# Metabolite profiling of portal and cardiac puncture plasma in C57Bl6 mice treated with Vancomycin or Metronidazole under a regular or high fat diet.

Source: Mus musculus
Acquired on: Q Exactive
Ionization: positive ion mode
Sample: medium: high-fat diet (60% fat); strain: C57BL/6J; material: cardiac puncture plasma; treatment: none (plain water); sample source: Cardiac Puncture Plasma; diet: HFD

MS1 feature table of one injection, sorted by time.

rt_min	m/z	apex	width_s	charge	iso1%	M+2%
1.88	205.121	1.8e5	3	-	-	-
1.89	190.106	8.9e5	3	-	-	-
1.89	354.334	5.8e5	3	-	-	-
1.89	247.142	4.3e5	3	-	-	-
1.89	333.297	4.2e5	3	-	-	-
1.89	181.085	4.1e5	3	-	-	-
1.89	237.110	3.4e5	4	-	-	-
1.89	223.975	3.2e5	2	-	-	-
1.89	343.126	2.9e5	2	-	-	-
1.89	323.083	2.4e5	2	-	-	-
1.89	431.312	2.1e5	3	-	-	-
1.89	476.282	2.1e5	1	-	-	-
1.89	115.038	1.9e5	1	-	-	-
1.89	501.986	1.9e5	1	-	-	-
1.89	272.147	1.8e5	5	-	-	-
1.89	141.054	1.7e6	4	-	-	-
1.89	256.116	1.5e6	3	1	11	-
1.89	113.059	1.3e6	4	-	-	-
1.89	350.324	9.3e5	3	-	-	-
1.89	310.059	9.0e5	3	-	-	-
1.89	183.101	8.5e5	7	-	-	-
1.89	155.106	8.4e5	14	-	-	-
1.89	325.116	8.1e5	5	1	27	-
1.89	137.095	6.9e5	6	-	-	-
1.89	226.106	3.9e5	4	-	-	-
1.89	251.162	3.7e5	4	-	-	-
1.89	440.309	3.3e5	2	-	-	-
1.89	71.794	3.1e5	2	-	-	-
1.89	347.204	2.7e5	4	-	-	-
1.89	235.131	2.7e5	6	-	-	-
1.89	265.998	2.6e5	3	-	-	-
1.89	207.100	1.9e5	4	-	-	-
1.89	249.147	1.9e5	3	-	-	-
1.89	272.184	1.8e5	3	-	-	-
1.89	184.096	1.6e5	2	-	-	-
1.90	285.167	1.7e6	3	1	15	44
1.90	225.111	1.2e6	4	-	-	-
1.90	244.153	9.7e5	4	-	-	-
1.90	224.090	8.3e5	3	-	-	-
1.90	267.118	7.4e5	2	-	-	-
1.90	149.059	6.7e5	3	-	-	-
1.90	333.188	3.2e5	3	-	-	-
1.90	538.215	2.1e5	2	-	-	-
1.90	449.233	2.0e5	3	-	-	-
1.90	483.291	1.8e5	1	-	-	-
1.90	158.153	1.6e6	2	1	14	10
1.90	361.173	1.5e6	2	1	26	-
1.90	219.121	7.2e5	3	-	-	-
1.90	358.145	6.4e5	3	-	-	-
1.90	121.064	4.8e5	4	-	-	-
1.90	220.059	4.4e5	2	-	-	-
1.90	258.205	4.2e5	4	-	-	-
1.90	211.095	3.8e5	5	-	-	-
1.90	359.157	3.3e5	2	-	-	-
1.90	228.230	3.2e5	2	-	-	-
1.90	441.245	3.2e5	4	-	-	-
1.90	170.117	3.0e5	6	-	-	-
1.90	387.200	2.9e5	1	-	-	-
1.90	180.068	2.8e5	2	-	-	-
1.90	445.240	2.6e5	3	-	-	-
1.90	206.153	1.8e5	2	-	-	-
1.90	482.191	1.8e5	1	-	-	-
1.90	267.111	1.6e5	3	-	-	-
1.90	336.308	1.9e6	2	1	19	-
1.90	319.282	1.1e6	2	1	19	-
1.90	352.318	1.0e6	2	1	31	-
1.90	100.075	8.0e5	3	-	-	-
1.90	249.204	7.3e5	2	-	-	-
1.90	260.148	5.3e5	3	-	-	-
1.90	261.204	4.8e5	2	-	-	-
1.90	359.203	4.2e5	3	-	-	-
1.90	295.012	3.3e5	2	-	-	-
1.90	459.255	2.8e5	3	-	-	-
1.90	118.085	2.7e5	3	-	-	-
1.90	219.075	2.4e5	1	-	-	-
1.90	181.121	2.2e5	5	-	-	-
1.90	256.261	2.0e5	2	-	-	-
1.90	403.193	1.9e5	2	-	-	-
1.90	93.069	1.7e5	3	-	-	-
1.91	209.077	2.4e6	1	-	-	-
1.91	318.225	2.0e6	2	1	22	-
1.91	431.203	1.1e6	5	-	-	-
1.91	313.160	1.1e6	3	-	-	-
1.91	393.163	8.6e5	2	-	-	-
1.91	125.059	7.9e5	2	-	-	-
1.91	127.111	6.4e5	3	-	-	-
1.91	79.054	5.6e5	2	-	-	-
1.91	346.165	5.2e5	2	-	-	-
1.91	109.064	2.8e5	3	-	-	-
1.91	403.147	2.7e5	2	-	-	-
1.91	427.229	2.2e5	3	-	-	-
1.91	413.214	2.0e5	3	-	-	-
1.91	431.224	1.7e5	1	-	-	-
1.91	105.069	9.6e5	2	-	-	-
1.91	336.323	6.8e5	2	-	-	-
1.91	448.230	5.5e5	3	-	-	-
1.91	414.318	5.4e5	2	-	-	-
1.91	303.178	4.0e5	4	-	-	-
1.91	251.126	3.2e5	6	-	-	-
1.91	210.111	3.2e5	2	-	-	-
1.91	274.164	3.0e5	5	-	-	-
1.91	331.162	2.8e5	2	-	-	-
1.91	373.219	2.8e5	3	-	-	-
1.91	297.204	2.6e5	2	-	-	-
1.91	216.130	2.5e5	1	-	-	-
1.91	387.235	2.3e5	4	-	-	-
1.91	178.085	2.2e5	3	-	-	-
1.91	344.130	2.2e5	2	-	-	-
1.91	294.225	1.6e5	2	-	-	-
1.92	95.085	1.7e6	2	-	-	-
1.92	432.182	1.4e6	2	-	-	-
1.92	414.171	1.3e6	2	1	21	-
1.92	81.069	9.2e5	2	-	-	-
1.92	237.147	7.2e5	3	-	-	-
1.92	118.064	6.0e5	10	-	-	-
1.92	233.173	5.1e5	2	-	-	-
1.92	258.168	4.6e5	2	-	-	-
1.92	391.339	2.3e5	1	-	-	-
1.92	200.091	1.9e5	3	-	-	-
1.92	155.069	1.9e6	6	1	14	-
1.92	234.132	1.3e6	2	-	-	-
1.92	195.101	1.2e6	5	-	-	-
1.92	294.189	1.1e6	2	-	-	-
1.92	139.075	9.7e5	3	-	-	-
1.92	248.147	9.5e5	3	-	-	-
1.92	394.350	9.3e5	2	1	24	-
1.92	177.090	9.1e5	2	-	-	-
1.92	166.085	8.2e5	3	-	-	-
1.92	408.365	8.0e5	2	1	24	-
1.92	283.188	7.9e5	2	-	-	-
1.92	257.137	7.3e5	5	-	-	-
1.92	209.116	7.2e5	6	-	-	-
1.92	708.445	5.3e5	2	1	46	-
1.92	247.189	4.6e5	2	-	-	-
1.92	422.381	4.5e5	2	-	-	-
1.92	731.521	4.1e5	2	-	-	-
1.92	97.064	4.0e5	2	-	-	-
1.92	306.189	3.3e5	2	-	-	-
1.92	405.126	3.0e5	2	-	-	-
1.92	313.116	2.7e5	3	-	-	-
1.92	183.137	2.3e5	1	-	-	-
1.92	331.126	2.2e5	2	-	-	-
1.92	345.188	2.1e5	2	-	-	-
1.92	494.225	2.1e5	2	-	-	-
1.92	121.100	1.8e5	3	-	-	-
1.92	223.168	1.8e5	3	-	-	-
1.93	173.080	2.4e6	5	1	8	-
1.93	277.162	2.3e6	2	1	11	-
1.93	243.121	1.7e6	5	1	14	-
1.93	153.090	1.3e6	9	-	-	-
1.93	253.118	1.2e6	3	1	14	-
1.93	269.173	9.8e5	3	1	16	-
1.93	438.376	7.8e5	2	1	25	-
1.93	458.345	4.9e5	2	1	34	-
1.93	127.075	4.6e5	6	-	-	-
1.93	326.303	4.4e5	2	-	-	-
1.93	756.627	4.2e5	2	-	-	-
1.93	345.142	4.1e5	2	-	-	-
1.93	191.106	3.6e5	4	-	-	-
1.93	200.200	3.2e5	2	-	-	-
1.93	386.140	2.9e5	2	-	-	-
1.93	256.189	2.3e5	2	-	-	-
1.93	101.059	2.3e5	3	-	-	-
1.93	219.158	2.0e5	2	-	-	-
1.93	331.172	1.9e5	2	-	-	-
1.93	508.204	1.8e5	5	-	-	-
1.93	229.178	1.7e5	2	-	-	-
1.93	317.111	1.7e5	2	-	-	-
1.93	615.427	2.5e6	2	1	35	8
1.93	226.179	1.8e6	2	-	-	-
1.93	380.334	1.4e6	2	1	19	-
1.93	289.162	1.3e6	2	1	16	-
1.93	700.566	1.2e6	2	1	38	-
1.93	755.553	1.0e6	2	1	70	-
1.93	263.147	1.0e6	3	-	-	-
1.93	784.658	1.0e6	2	1	49	-
1.93	256.161	9.9e5	5	-	-	-
1.93	389.151	9.1e5	2	-	-	-
1.93	211.168	9.0e5	2	-	-	-
1.93	193.158	7.4e5	2	-	-	-
1.93	256.225	6.9e5	2	-	-	-
1.93	280.173	6.7e5	2	-	-	-
1.93	738.527	6.0e5	2	1	38	-
1.93	167.069	5.9e5	7	-	-	-
1.93	377.168	5.7e5	2	-	-	-
1.93	782.643	5.1e5	2	1	67	-
1.93	347.157	4.7e5	4	-	-	-
1.93	328.318	4.4e5	2	-	-	-
1.93	363.308	4.3e5	2	-	-	-
1.93	559.170	4.1e5	2	-	-	-
1.93	502.371	3.7e5	2	-	-	-
1.93	734.571	3.7e5	2	-	-	-
1.93	197.152	3.5e5	3	-	-	-
1.93	391.147	3.4e5	2	-	-	-
1.93	540.231	3.3e5	3	-	-	-
1.93	205.106	3.2e5	2	-	-	-
1.93	359.121	3.2e5	2	-	-	-
1.93	783.584	3.2e5	2	-	-	-
1.93	344.093	3.0e5	2	-	-	-
1.93	466.407	3.0e5	2	-	-	-
1.93	371.121	3.0e5	2	-	-	-
1.93	716.560	2.9e5	2	-	-	-
1.93	215.163	2.8e5	3	-	-	-
1.93	76.382	2.8e5	2	-	-	-
1.93	718.576	2.5e5	2	-	-	-
1.93	235.152	2.4e5	2	-	-	-
1.93	770.643	2.3e5	2	-	-	-
1.93	285.130	2.2e5	3	-	-	-
1.93	254.210	2.0e5	2	-	-	-
1.93	331.209	1.9e5	2	-	-	-
1.93	111.080	1.9e5	3	-	-	-
1.93	389.131	1.8e5	4	-	-	-
1.93	377.323	1.7e5	2	-	-	-
1.94	480.275	2.5e6	3	1	34	-
1.94	498.285	2.4e6	2	1	34	-
1.94	333.142	2.4e6	2	1	21	-
1.94	76.272	1.7e6	2	-	-	-
1.94	198.052	1.5e6	2	-	-	-
1.94	424.360	7.5e5	2	1	24	-
1.94	370.059	6.9e5	2	-	-	-
1.94	198.075	6.9e5	2	-	-	-
1.94	343.185	6.4e5	2	-	-	-
1.94	76.384	5.5e5	2	-	-	-
1.94	452.391	5.4e5	2	-	-	-
1.94	482.402	5.2e5	2	-	-	-
1.94	462.264	4.3e5	2	-	-	-
1.94	468.386	4.1e5	2	-	-	-
1.94	496.418	4.0e5	2	-	-	-
1.94	175.147	3.6e5	2	-	-	-
1.94	200.163	3.3e5	3	-	-	-
1.94	363.152	2.8e5	2	-	-	-
1.94	198.111	2.8e5	2	-	-	-
1.94	244.225	2.7e5	2	-	-	-
1.94	198.148	2.5e5	2	-	-	-
1.94	206.101	2.4e5	1	-	-	-
1.94	278.158	2.4e5	2	-	-	-
1.94	472.224	1.9e5	2	-	-	-
1.94	150.090	1.8e5	2	-	-	-
1.94	244.189	2.0e6	3	1	15	-
1.94	181.025	1.8e6	3	-	-	-
1.94	361.137	1.2e6	2	1	18	-
1.94	76.271	9.9e5	2	-	-	-
1.94	163.132	9.7e5	84	-	-	-
1.94	342.064	7.6e5	3	-	-	-
1.94	173.116	6.8e5	6	-	-	-
1.94	212.090	4.6e5	5	-	-	-
1.94	154.085	4.1e5	3	-	-	-
1.94	302.230	3.5e5	2	-	-	-
1.94	223.987	3.4e5	6	-	-	-
1.94	172.169	3.3e5	3	-	-	-
1.94	261.131	3.3e5	4	-	-	-
1.94	526.428	3.3e5	2	-	-	-
1.94	216.158	2.9e5	2	-	-	-
1.94	346.145	2.7e5	2	-	-	-
1.94	394.219	2.7e5	3	-	-	-
1.94	186.148	2.7e5	4	-	-	-
1.94	511.346	2.6e5	2	-	-	-
1.94	540.444	2.3e5	2	-	-	-
1.94	512.413	2.1e5	2	-	-	-
1.94	179.142	1.9e5	2	-	-	-
1.94	171.614	1.7e5	2	-	-	-
1.94	154.093	1.7e5	2	-	-	-
1.94	503.312	1.7e5	1	-	-	-
1.94	696.137	1.6e5	3	-	-	-
1.94	240.194	1.6e5	2	-	-	-
1.94	246.058	1.5e6	2	1	13	-
1.94	347.219	1.3e6	2	1	21	-
1.94	668.453	9.6e5	2	1	37	-
1.94	242.210	6.8e5	3	-	-	-
1.94	172.132	5.8e5	6	-	-	-
1.94	232.042	5.1e5	2	-	-	-
1.94	212.163	4.0e5	2	-	-	-
1.94	152.070	3.9e5	7	-	-	-
1.94	300.287	3.9e5	2	-	-	-
1.94	216.195	3.4e5	3	-	-	-
1.94	288.215	3.2e5	2	-	-	-
1.94	190.143	2.3e5	3	-	-	-
1.94	247.053	2.2e5	3	-	-	-
1.94	242.173	2.0e5	2	-	-	-
1.94	728.162	1.8e5	3	-	-	-
1.94	265.080	1.8e5	4	-	-	-
1.95	71.085	1.1e6	3	-	-	-
1.95	83.060	9.8e5	4	-	-	-
1.95	258.058	7.0e5	2	-	-	-
1.95	683.127	5.4e5	4	-	-	-
1.95	167.106	4.6e5	11	-	-	-
1.95	287.194	3.9e5	2	-	-	-
1.95	132.101	2.4e5	6	-	-	-
1.95	76.039	1.8e5	2	-	-	-
1.95	132.530	1.6e5	2	-	-	-
1.95	73.064	1.7e5	4	-	-	-
1.96	140.999	4.6e5	7	-	-	-
1.96	647.153	3.5e5	6	1	49	-
1.96	274.199	2.6e5	4	-	-	-
1.96	646.144	1.7e5	3	-	-	-
1.96	304.297	4.7e5	6	-	-	-
1.96	131.106	3.0e5	4	-	-	-
1.97	140.106	3.8e5	13	-	-	-
1.97	131.533	3.0e5	4	-	-	-
1.97	111.020	2.3e5	5	-	-	-
1.97	208.161	2.2e5	5	-	-	-
1.97	240.151	1.7e5	13	-	-	-
1.97	130.049	2.5e5	6	-	-	-
1.97	685.124	1.8e5	3	-	-	-
1.98	74.096	1.2e6	2	-	-	-
1.98	300.199	6.1e5	22	-	-	-
1.98	682.121	5.9e5	3	-	-	-
1.98	269.184	3.5e5	7	-	-	-
1.98	87.080	3.2e5	4	-	-	-
1.98	224.184	3.1e5	5	-	-	-
1.98	105.090	2.3e5	4	-	-	-
1.98	131.117	1.8e5	5	-	-	-
1.98	207.158	1.7e6	5	-	-	-
1.98	232.068	6.0e5	5	-	-	-
1.98	182.018	3.7e5	3	-	-	-
1.98	219.021	3.7e5	4	-	-	-
1.98	283.173	3.5e5	13	-	-	-
1.98	262.178	3.4e5	6	-	-	-
1.98	332.328	3.3e5	5	-	-	-
1.98	190.085	3.3e5	5	-	-	-
1.98	196.125	2.8e5	18	-	-	-
1.98	133.085	2.3e5	11	-	-	-
1.98	250.054	2.2e5	6	-	-	-
1.98	89.059	1.8e5	15	-	-	-
1.98	130.158	1.7e5	7	-	-	-
1.98	274.076	2.1e6	8	1	8	-
1.98	244.062	9.5e5	5	1	14	-
1.98	299.146	7.1e5	4	1	17	-
1.98	286.210	6.1e5	5	1	15	-
1.98	79.021	4.3e5	67	-	-	-
1.98	165.075	4.1e5	5	-	-	-
1.98	145.060	3.6e5	4	-	-	-
1.98	206.065	2.9e5	4	-	-	-
1.98	129.054	2.0e5	4	-	-	-
1.98	113.034	1.7e5	4	-	-	-
2.00	174.050	5.3e5	11	-	-	-
2.00	190.069	2.0e5	5	-	-	-
2.00	217.055	5.7e5	12	-	-	-
2.00	189.063	2.7e5	6	-	-	-
2.00	181.036	1.7e5	3	-	-	-
2.01	713.060	1.4e6	10	1	10	78
2.01	340.044	1.0e6	10	-	-	-
2.01	446.051	9.3e5	8	-	-	-
2.01	499.054	6.1e5	8	-	-	-
2.01	709.066	5.8e5	8	1	11	-
2.01	285.045	5.2e5	8	-	-	-
2.01	501.051	4.2e5	8	-	-	-
2.01	179.039	4.1e5	7	-	-	-
2.01	391.050	3.2e5	8	-	-	-
2.01	287.042	2.9e5	9	-	-	-
2.01	503.048	2.1e5	6	-	-	-
2.01	444.054	7.6e5	8	-	-	-
2.01	448.048	5.8e5	6	-	-	-
2.01	450.045	2.4e5	8	-	-	-
2.02	338.047	1.3e6	10	-	-	-
2.02	342.042	4.8e5	7	-	-	-
2.02	393.047	3.1e5	6	-	-	-
2.02	283.048	2.9e5	7	-	-	-
2.02	344.225	2.8e5	11	-	-	-
2.02	719.051	2.8e5	7	-	-	-
2.02	711.063	1.1e6	10	-	-	-
2.02	336.050	7.0e5	7	-	-	-
2.02	717.055	6.5e5	8	-	-	-
2.02	102.127	5.0e5	9	-	-	-
2.02	497.057	4.8e5	8	-	-	-
2.02	177.042	4.0e5	9	-	-	-
2.02	442.057	3.4e5	8	-	-	-
2.02	276.128	2.6e5	8	-	-	-
2.02	495.060	1.8e5	5	-	-	-
2.02	256.174	4.9e5	26	-	-	-
2.02	85.039	2.4e5	15	-	-	-
2.05	232.153	1.2e6	7	1	13	-
2.05	130.060	5.3e5	16	-	-	-
2.05	171.185	1.6e5	14	-	-	-
2.05	460.266	6.3e5	12	1	36	-
2.06	184.985	2.6e5	11	-	-	-
2.07	690.612	2.0e5	12	1	67	-
2.08	369.349	1.5e6	14	1	26	-
2.10	240.179	1.7e5	13	-	-	-
2.18	146.979	2.0e5	1	-	-	-
2.18	250.986	3.6e5	18	-	-	-
2.18	624.442	2.2e5	6	1	37	-
2.22	86.096	2.6e5	5	-	-	-
2.25	144.981	2.9e5	1	-	-	-
2.25	146.979	1.6e5	3	-	-	-
2.25	271.152	1.3e6	6	1	16	-
2.25	289.162	3.6e5	8	1	20	-
2.25	333.188	3.3e5	6	-	-	-
2.27	74.096	8.5e5	3	-	-	-
2.27	373.127	1.8e5	5	-	-	-
2.28	336.235	8.5e5	5	1	20	-
2.28	371.121	2.9e5	5	-	-	-
2.29	158.153	1.8e5	5	-	-	-
2.30	203.090	2.2e6	3	1	9	-
2.30	313.160	1.3e6	3	1	15	-
2.30	372.125	8.9e5	6	-	-	-
2.30	253.118	3.9e5	4	1	14	16
2.30	185.080	2.4e6	6	1	10	-
2.30	220.117	1.5e6	6	1	9	-
2.30	248.148	9.6e5	6	-	-	-
